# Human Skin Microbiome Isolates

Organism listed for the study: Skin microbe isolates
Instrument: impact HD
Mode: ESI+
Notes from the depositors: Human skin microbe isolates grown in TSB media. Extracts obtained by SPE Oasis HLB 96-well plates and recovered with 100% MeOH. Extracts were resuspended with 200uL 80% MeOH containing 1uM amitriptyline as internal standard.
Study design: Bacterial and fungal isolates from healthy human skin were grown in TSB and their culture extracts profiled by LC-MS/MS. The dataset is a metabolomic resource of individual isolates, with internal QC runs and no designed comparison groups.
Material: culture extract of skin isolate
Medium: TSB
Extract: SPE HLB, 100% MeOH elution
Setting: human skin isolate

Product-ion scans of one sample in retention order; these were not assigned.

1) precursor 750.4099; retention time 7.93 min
# + up to 4%
693.3527,713.3858
# +++ 15 to 50%
710.3857,712.3863
# ++++ over 50%
709.3829,711.3825

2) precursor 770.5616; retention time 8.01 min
# + up to 4%
198.9528,226.9286,313.2881
# ++ 4 to 15%
219.0908,267.0998,369.3475,380.3055,408.3377,646.5745,767.4830
# +++ 15 to 50%
284.2522,312.2867,340.3117,341.3138,368.3450
# ++++ over 50%
283.2492,311.2835,770.5593

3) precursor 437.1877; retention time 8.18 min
# ++ 4 to 15%
267.0979,435.2025
# ++++ over 50%
437.1883

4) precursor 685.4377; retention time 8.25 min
# ++++ over 50%
685.4376

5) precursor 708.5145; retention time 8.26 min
# + up to 4%
226.9355,537.4878
# ++ 4 to 15%
311.2767,440.1987,497.2702,553.3320,609.3882,665.4584
# +++ 15 to 50%
439.2028,496.2697,552.3311,608.3962,664.4605
# ++++ over 50%
495.2612,551.3261,607.3929,663.4537

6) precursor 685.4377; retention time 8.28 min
# ++++ over 50%
685.4374

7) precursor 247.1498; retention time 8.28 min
# + up to 4%
154.0480
# ++ 4 to 15%
83.0241,107.0272,125.0598,165.0907
# +++ 15 to 50%
148.0611
# ++++ over 50%
124.0574

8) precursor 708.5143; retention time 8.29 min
# + up to 4%
708.5129
# ++ 4 to 15%
440.2003,497.2662,553.3368,609.3983,665.4594
# +++ 15 to 50%
439.1980,496.2674,552.3299,608.3944,664.4597
# ++++ over 50%
495.2613,551.3260,607.3900,663.4564

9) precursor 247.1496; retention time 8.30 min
# + up to 4%
149.0642,189.0912
# ++ 4 to 15%
83.0233,107.0283,125.0599,165.0884
# +++ 15 to 50%
148.0602
# ++++ over 50%
124.0569

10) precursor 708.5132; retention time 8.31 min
# ++ 4 to 15%
440.2040,497.2751,553.3309,609.3947,665.4620
# +++ 15 to 50%
439.2014,496.2677,552.3289,608.3937,664.4564
# ++++ over 50%
495.2629,551.3264,607.3909,663.4534

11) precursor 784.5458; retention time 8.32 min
# + up to 4%
125.0599,226.9370,497.2737,782.1940
# ++ 4 to 15%
106.0405,123.0675,194.9811,439.1962,496.2650,553.3326,609.3964,665.4565
# +++ 15 to 50%
495.2626,552.3287,608.3947,663.4544,664.4584
# ++++ over 50%
105.0373,122.0664,124.0573,551.3270,607.3906

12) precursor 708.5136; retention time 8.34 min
# + up to 4%
440.1952,497.2690
# ++ 4 to 15%
553.3300,609.3982,665.4608
# +++ 15 to 50%
439.1981,496.2665,552.3311,608.3936,664.4579
# ++++ over 50%
495.2632,551.3262,607.3905,663.4550

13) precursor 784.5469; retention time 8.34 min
# + up to 4%
90.9414
# ++ 4 to 15%
106.0405,125.0576,158.9419,194.9825,439.1960,497.2627,553.3238,609.3991,665.4612
# +++ 15 to 50%
123.0708,495.2625,496.2630,552.3265,608.3926,663.4551,664.4587
# ++++ over 50%
105.0369,122.0663,124.0571,551.3255,607.3910

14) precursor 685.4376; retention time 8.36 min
# ++++ over 50%
685.4371

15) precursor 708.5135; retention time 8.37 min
# ++ 4 to 15%
439.1994,440.2005,497.2681,553.3350,609.3981,665.4586
# +++ 15 to 50%
496.2653,552.3306,608.3936,664.4586
# ++++ over 50%
495.2621,551.3270,607.3912,663.4545

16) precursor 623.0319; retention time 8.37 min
# ++ 4 to 15%
287.9329,289.9321,331.9435,351.9491,395.9632,411.9733,413.9713,415.9680,457.9766,541.0080
# +++ 15 to 50%
393.9630,455.9823,475.9866,477.9862,558.0174
# ++++ over 50%
540.0028,623.0314

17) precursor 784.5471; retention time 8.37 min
# ++ 4 to 15%
103.0212,106.0414,123.0687,125.0573,194.9823,439.1941,440.2009,553.3330,609.3932,665.4736,784.5531
# +++ 15 to 50%
496.2665,552.3311,608.3925,664.4557
# ++++ over 50%
105.0373,122.0665,124.0572,495.2628,551.3261,607.3918,663.4540

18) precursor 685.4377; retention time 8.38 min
# ++++ over 50%
685.4373

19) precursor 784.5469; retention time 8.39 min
# + up to 4%
194.9811,553.3402
# ++ 4 to 15%
106.0405,123.0707,125.0581,439.1989,609.3966,665.4644
# +++ 15 to 50%
495.2620,496.2660,552.3304,608.3943,663.4548,664.4586
# ++++ over 50%
105.0375,122.0660,124.0570,551.3278,607.3893

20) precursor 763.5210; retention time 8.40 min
# ++ 4 to 15%
102.0398,102.0939,439.2021,552.3341,607.3931,608.3886,663.4423
# +++ 15 to 50%
495.2573,551.3249
# ++++ over 50%
101.0378

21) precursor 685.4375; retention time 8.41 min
# ++++ over 50%
685.4373

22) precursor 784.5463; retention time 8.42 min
# + up to 4%
103.0247,123.0658,194.9809,553.3339,609.4041,784.5363
# ++ 4 to 15%
106.0400,125.0602,439.1964
# +++ 15 to 50%
496.2661,552.3297,608.3934,664.4568
# ++++ over 50%
105.0373,122.0666,124.0568,495.2616,551.3279,607.3888,663.4540

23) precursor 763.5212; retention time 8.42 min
# + up to 4%
608.3922,761.5427
# ++ 4 to 15%
59.0215,102.0429,102.0948,495.2632,551.3229,552.3294,607.3912,663.4553
# ++++ over 50%
101.0375

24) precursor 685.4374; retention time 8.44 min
# ++++ over 50%
685.4371

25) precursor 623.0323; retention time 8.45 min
# ++ 4 to 15%
289.9277,290.9130,331.9447,332.9299,333.9413,351.9506,353.9480,373.9502,395.9531,415.9644,457.9810,541.0067,602.0240
# +++ 15 to 50%
393.9649,413.9702,455.9843,475.9891,477.9855,558.0132
# ++++ over 50%
540.0032,623.0317

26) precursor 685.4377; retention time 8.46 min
# ++++ over 50%
685.4374

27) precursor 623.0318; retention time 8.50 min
# + up to 4%
559.0172
# ++ 4 to 15%
265.9296,289.9300,311.9296,331.9420,351.9479,352.9347,353.9406,373.9534,411.9729,414.9662,415.9693,457.9810,541.0078
# +++ 15 to 50%
393.9630,413.9727,455.9829,475.9923,477.9836,558.0177
# ++++ over 50%
540.0038,623.0300

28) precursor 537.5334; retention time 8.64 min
# ++ 4 to 15%
158.9359,256.2472,300.2937,311.2798
# +++ 15 to 50%
281.2819,283.2690,299.2942
# ++++ over 50%
282.2651

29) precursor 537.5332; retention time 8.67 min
# + up to 4%
284.2751,300.2986,311.2835
# ++ 4 to 15%
158.9385,256.2490
# +++ 15 to 50%
281.2807,283.2673,299.2934
# ++++ over 50%
282.2649

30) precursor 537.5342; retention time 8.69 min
# + up to 4%
284.2762,469.2029
# ++ 4 to 15%
90.9403,158.9382,226.9346,256.2500,300.2959,311.2839
# +++ 15 to 50%
281.2820,283.2675,299.2925
# ++++ over 50%
282.2658
